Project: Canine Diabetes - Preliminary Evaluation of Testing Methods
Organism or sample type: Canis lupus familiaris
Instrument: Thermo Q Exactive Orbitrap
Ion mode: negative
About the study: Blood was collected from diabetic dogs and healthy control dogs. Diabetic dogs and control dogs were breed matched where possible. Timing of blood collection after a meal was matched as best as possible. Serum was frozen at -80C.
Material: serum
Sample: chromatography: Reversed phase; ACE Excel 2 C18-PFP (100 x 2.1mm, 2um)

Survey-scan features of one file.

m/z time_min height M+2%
368.083 0.95 1.4e5 -
264.108 0.95 1.2e5 -
264.062 0.95 1.2e5 -
142.998 0.95 8.7e4 -
99.009 0.95 8.6e4 -
468.031 0.95 7.5e4 -
318.080 0.95 7.3e4 -
308.053 0.95 6.3e4 -
104.035 0.95 6.0e4 -
336.061 0.95 4.9e4 -
111.009 0.95 3.8e4 -
155.046 0.96 3.3e5 -
280.140 0.96 2.1e5 -
247.063 0.96 1.5e5 -
281.015 0.96 1.5e5 -
217.046 0.96 1.3e5 -
277.995 0.96 9.3e4 -
417.118 0.96 7.7e4 -
151.007 0.96 6.9e4 -
125.036 0.96 6.9e4 -
79.957 0.96 5.1e4 -
128.960 0.96 4.1e4 -
234.005 0.96 3.9e4 -
214.070 0.96 3.8e4 -
171.077 0.96 3.7e4 -
98.949 0.98 4.2e5 -
102.019 0.98 4.0e5 -
241.081 0.98 3.0e5 -
100.946 0.98 1.6e5 -
285.070 0.98 1.5e5 -
231.052 0.98 1.5e5 -
231.012 0.98 1.3e5 -
157.872 0.98 1.1e5 -
188.002 0.98 9.8e4 -
211.067 0.98 9.6e4 -
263.088 0.98 8.7e4 -
306.027 0.98 5.9e4 -
303.051 0.98 5.4e4 -
233.050 0.98 5.1e4 -
217.083 0.98 4.8e4 -
284.045 0.98 3.7e4 -
307.053 0.99 3.8e5 -
188.068 0.99 1.9e5 -
278.063 0.99 1.7e5 -
253.034 0.99 1.6e5 -
124.007 0.99 1.5e5 -
176.993 0.99 1.2e5 -
276.041 0.99 1.1e5 -
370.099 0.99 5.9e4 -
263.064 0.99 4.3e4 -
204.051 0.99 3.8e4 -
248.993 0.99 3.8e4 -
178.880 1.00 3.2e5 -
287.836 1.00 2.6e5 -
243.820 1.00 2.4e5 -
187.022 1.00 2.0e5 -
206.854 1.00 1.6e5 -
180.879 1.00 1.6e5 -
280.104 1.00 1.1e5 -
169.953 1.00 7.8e4 -
217.016 1.00 6.6e4 -
115.934 1.00 6.4e4 -
229.861 1.00 5.8e4 -
187.934 1.00 5.7e4 -
138.941 1.00 5.4e4 -
125.963 1.00 5.0e4 -
201.890 1.00 3.8e4 -
241.823 1.01 3.2e5 -
220.814 1.01 2.5e5 -
218.817 1.01 2.5e5 -
118.051 1.01 2.1e5 -
164.947 1.01 1.2e5 -
183.005 1.01 7.7e4 -
424.920 1.01 7.2e4 -
222.811 1.01 7.0e4 -
208.852 1.01 6.5e4 -
245.817 1.01 5.3e4 -
139.015 1.01 5.1e4 -
158.020 1.01 5.1e4 -
169.905 1.01 5.1e4 -
381.126 1.01 4.6e4 -
237.112 1.01 4.0e4 -
256.955 1.01 3.8e4 -
256.991 1.03 2.1e5 -
190.072 1.03 1.5e5 -
112.040 1.03 7.0e4 -
231.978 1.03 6.1e4 -
276.109 1.03 5.7e4 -
174.041 1.03 4.1e4 -
170.944 1.03 3.8e4 -
259.094 1.03 3.8e4 -
239.077 1.04 2.2e5 -
190.928 1.04 1.9e5 -
84.990 1.04 1.4e5 -
198.936 1.04 9.6e4 -
222.946 1.04 7.5e4 -
229.048 1.04 6.9e4 -
394.073 1.04 6.6e4 -
126.020 1.05 2.6e5 -
115.004 1.05 2.5e5 -
244.991 1.05 1.5e5 -
298.917 1.05 1.4e5 -
234.026 1.05 8.8e4 -
334.921 1.05 6.9e4 -
275.981 1.05 6.2e4 -
186.077 1.05 6.1e4 -
256.007 1.05 5.8e4 -
212.018 1.05 4.6e4 -
176.962 1.05 3.9e4 -
190.973 1.05 3.9e4 -
178.054 1.07 3.0e5 -
197.808 1.07 2.6e5 -
195.811 1.07 2.0e5 -
199.805 1.07 1.4e5 -
146.939 1.07 1.2e5 -
128.010 1.07 1.1e5 -
264.965 1.07 8.9e4 -
258.023 1.07 5.7e4 -
304.079 1.07 5.7e4 -
188.093 1.07 5.1e4 -
144.923 1.07 4.7e4 -
196.921 1.07 4.2e4 -
163.025 1.08 2.0e5 -
222.008 1.08 1.3e5 -
149.045 1.08 7.8e4 -
214.033 1.08 6.3e4 -
116.035 1.08 5.6e4 -
182.950 1.08 4.6e4 -
241.045 1.08 4.0e4 -
285.034 1.08 3.8e4 -
196.073 1.09 4.8e5 -
236.968 1.09 1.9e5 -
139.051 1.09 1.3e5 -
293.081 1.09 1.2e5 -
263.052 1.09 9.3e4 -
192.979 1.09 7.9e4 -
307.929 1.09 5.5e4 -
164.984 1.09 5.3e4 -
351.056 1.09 4.8e4 -
154.062 1.09 4.6e4 -
125.991 1.09 3.8e4 -
175.025 1.11 3.9e5 -
191.020 1.11 3.7e5 -
131.035 1.11 3.4e5 -
168.981 1.11 2.8e5 -
225.044 1.11 2.3e5 -
132.995 1.11 2.2e5 -
146.961 1.11 1.7e5 -
215.015 1.11 1.7e5 -
172.941 1.11 1.6e5 -
204.980 1.11 1.4e5 -
247.093 1.11 1.3e5 -
242.943 1.11 1.2e5 -
157.872 1.11 1.1e5 -
240.928 1.11 9.6e4 -
270.010 1.11 5.9e4 -
187.842 1.11 5.4e4 -
157.025 1.11 5.1e4 -
164.957 1.11 4.7e4 -
131.999 1.11 4.6e4 -
252.907 1.11 4.6e4 -
183.848 1.12 4.7e5 65
218.946 1.12 3.0e5 -
160.061 1.12 2.7e5 -
148.955 1.12 2.5e5 -
262.002 1.12 2.3e5 -
246.029 1.12 1.9e5 -
180.973 1.12 1.9e5 -
89.010 1.12 1.8e5 -
155.874 1.12 1.1e5 -
89.075 1.12 1.1e5 -
151.007 1.12 1.1e5 -
88.899 1.12 9.5e4 -
97.004 1.12 9.3e4 -
193.950 1.12 8.4e4 -
190.036 1.12 8.3e4 -
184.059 1.12 7.0e4 -
259.986 1.12 6.2e4 -
266.945 1.12 5.9e4 -
251.973 1.12 5.7e4 -
96.009 1.12 5.6e4 -
224.963 1.12 5.5e4 -
152.986 1.12 5.4e4 -
158.847 1.12 4.9e4 -
176.056 1.12 4.9e4 -
267.994 1.12 4.7e4 -
284.918 1.12 4.4e4 -
101.007 1.12 4.2e4 -
172.061 1.12 4.1e4 -
314.017 1.12 4.1e4 -
181.853 1.12 3.9e4 -
144.978 1.12 3.8e4 -
187.022 1.13 2.9e5 -
231.012 1.13 2.1e5 -
248.960 1.13 2.0e5 -
176.994 1.13 1.4e5 -
163.061 1.13 1.4e5 -
100.988 1.13 1.4e5 -
250.986 1.13 1.3e5 -
193.017 1.13 1.2e5 -
226.978 1.13 1.0e5 -
248.993 1.13 1.0e5 -
114.056 1.13 6.5e4 -
293.049 1.13 6.5e4 -
275.038 1.13 6.1e4 -
210.972 1.13 5.9e4 -
194.927 1.13 5.7e4 -
161.056 1.13 5.3e4 -
170.833 1.13 4.4e4 -
238.964 1.13 3.8e4 -
145.062 1.15 4.4e5 -
103.004 1.15 3.5e5 -
88.901 1.15 5.8e4 -
215.103 1.16 2.2e5 -
203.067 1.16 1.0e5 -
130.051 1.16 9.2e4 -
155.010 1.17 2.7e5 -
111.020 1.17 1.3e5 -
252.018 1.17 8.3e4 -
74.024 1.17 7.9e4 -
344.880 1.17 5.5e4 -
92.974 1.17 5.2e4 -
88.965 1.19 2.3e5 -
251.077 1.19 1.7e5 -
158.046 1.19 1.7e5 -
269.025 1.19 1.6e5 -
147.086 1.19 1.6e5 -
161.009 1.19 1.5e5 -
258.096 1.19 1.3e5 -
224.999 1.19 1.1e5 -
231.031 1.19 1.0e5 -
160.025 1.19 4.4e4 -
262.972 1.20 4.6e5 -
306.961 1.20 2.0e5 -
178.994 1.20 1.9e5 -
105.019 1.20 1.6e5 -
144.030 1.20 1.2e5 -
278.981 1.20 1.2e5 -
126.998 1.20 1.1e5 -
375.022 1.20 1.0e5 -
350.952 1.20 1.0e5 -
84.009 1.20 8.6e4 -
231.967 1.20 4.4e4 -
130.999 1.20 4.3e4 -
228.996 1.20 4.1e4 -
199.022 1.20 3.7e4 -
203.014 1.21 2.5e5 -
232.939 1.21 2.4e5 -
115.040 1.21 1.8e5 -
202.978 1.21 9.7e4 -
270.944 1.21 8.7e4 -
313.051 1.21 8.3e4 -
217.012 1.21 8.3e4 -
247.031 1.21 3.8e4 -
135.030 1.22 4.5e5 -
208.974 1.22 4.3e5 -
244.991 1.22 3.8e5 -
71.013 1.22 3.8e5 -
232.975 1.22 3.6e5 -
125.001 1.22 3.2e5 -
188.949 1.22 2.5e5 -
306.998 1.22 2.4e5 -
115.021 1.22 2.0e5 -
221.012 1.22 1.9e5 -
115.004 1.22 1.8e5 -
128.035 1.22 1.5e5 -
245.028 1.22 1.3e5 -
118.015 1.22 1.2e5 -
268.978 1.22 1.1e5 -
313.003 1.22 1.0e5 -
267.072 1.22 4.6e4 -
240.983 1.22 4.0e4 -
264.966 1.23 3.4e5 -
269.088 1.23 2.5e5 -
253.094 1.23 2.5e5 -
193.035 1.23 1.9e5 -
88.040 1.23 1.8e5 -
92.007 1.23 1.5e5 -
220.976 1.23 1.3e5 -
208.983 1.23 1.1e5 -
323.008 1.23 4.6e4 -
154.996 1.23 3.9e4 -
154.062 1.25 4.2e5 -
217.083 1.25 4.2e5 -
368.120 1.25 3.0e5 -
188.093 1.25 2.2e5 -
210.088 1.25 1.9e5 -
145.014 1.25 1.0e5 -
218.982 1.26 4.3e5 -
91.029 1.26 2.8e5 -
112.999 1.26 2.4e5 -
176.056 1.26 1.2e5 -
208.954 1.26 9.5e4 -
178.920 1.26 8.7e4 -
173.009 1.26 7.6e4 -
112.004 1.26 6.2e4 -
210.950 1.26 5.6e4 -
96.009 1.26 4.3e4 -
324.093 1.27 1.4e5 -
84.990 1.27 9.6e4 -
117.056 1.27 5.7e4 -
286.970 1.27 5.1e4 -
88.901 1.27 4.3e4 -
195.811 1.29 1.5e5 -
247.057 1.29 1.5e5 -
165.023 1.29 1.4e5 -
178.884 1.29 9.3e4 -
299.086 1.29 5.7e4 -
277.068 1.30 4.5e5 -
133.051 1.30 3.6e5 -
197.808 1.30 1.9e5 -
299.050 1.30 1.7e5 -
222.936 1.30 1.1e5 -
199.805 1.30 9.5e4 -
146.028 1.30 5.1e4 -
317.030 1.30 4.9e4 -
92.025 1.30 4.6e4 -
285.038 1.30 4.3e4 -
223.046 1.30 3.7e4 -
158.847 1.30 3.7e4 -
206.067 1.31 8.6e4 -
148.025 1.31 4.7e4 -
192.034 1.32 1.7e5 -
217.119 1.32 9.7e4 -
255.822 1.32 7.9e4 -
94.925 1.32 6.9e4 -
344.880 1.32 5.2e4 -
178.054 1.34 4.5e5 -
146.046 1.34 2.5e5 -
257.819 1.34 8.9e4 -
110.025 1.34 4.5e4 -
180.900 1.34 4.4e4 -
102.019 1.34 4.3e4 -
166.924 1.35 6.9e4 -
145.025 1.35 5.8e4 -
231.978 1.35 5.1e4 -
224.963 1.35 4.2e4 -
231.955 1.35 3.9e4 -
184.036 1.35 3.8e4 -
351.057 1.37 2.0e5 -
180.034 1.37 5.2e4 -
268.953 1.37 4.5e4 -
252.054 1.37 4.0e4 -
111.020 1.38 4.6e5 -
291.083 1.38 4.1e5 -
245.078 1.38 3.1e5 -
144.030 1.38 9.8e4 -
335.073 1.39 2.8e5 -
169.018 1.39 5.9e4 -
173.020 1.39 4.4e4 -
138.031 1.39 4.2e4 -
359.071 1.39 4.2e4 -
278.001 1.40 2.7e5 -
164.039 1.40 1.9e5 -
132.995 1.40 1.9e5 -
221.940 1.40 1.5e5 -
260.021 1.40 1.1e5 -
293.974 1.40 9.5e4 -
97.004 1.40 7.3e4 -
284.019 1.40 6.4e4 -
291.959 1.40 5.9e4 -
206.002 1.40 5.8e4 -
175.072 1.40 5.8e4 -
215.067 1.40 4.5e4 -
275.913 1.40 4.1e4 -
131.999 1.40 4.0e4 -
275.052 1.40 3.9e4 -
381.047 1.40 3.8e4 -
267.973 1.40 3.8e4 -
321.991 1.42 9.9e4 -
210.972 1.42 9.6e4 -
266.945 1.42 5.6e4 -
345.989 1.42 5.2e4 -
273.916 1.42 5.0e4 -
206.067 1.42 4.5e4 -
288.950 1.42 4.1e4 -
208.946 1.42 4.0e4 -
195.033 1.43 1.1e5 -
131.046 1.43 1.0e5 -
126.936 1.43 7.7e4 -
88.040 1.43 5.8e4 -
128.933 1.43 4.7e4 -
168.981 1.43 4.1e4 -
327.024 1.43 4.1e4 -
236.060 1.43 3.9e4 -
311.050 1.45 1.8e5 -
341.028 1.45 1.5e5 -
153.030 1.45 1.3e5 -
355.039 1.45 1.3e5 -
305.062 1.45 6.3e4 -
160.025 1.45 5.5e4 -
373.020 1.45 4.7e4 -
241.047 1.45 4.1e4 -
426.875 1.45 3.6e4 -
298.917 1.46 2.1e5 -
223.076 1.46 6.6e4 -
134.047 1.46 6.4e4 -
301.021 1.46 5.4e4 -
204.087 1.47 1.4e5 -
89.075 1.47 9.7e4 -
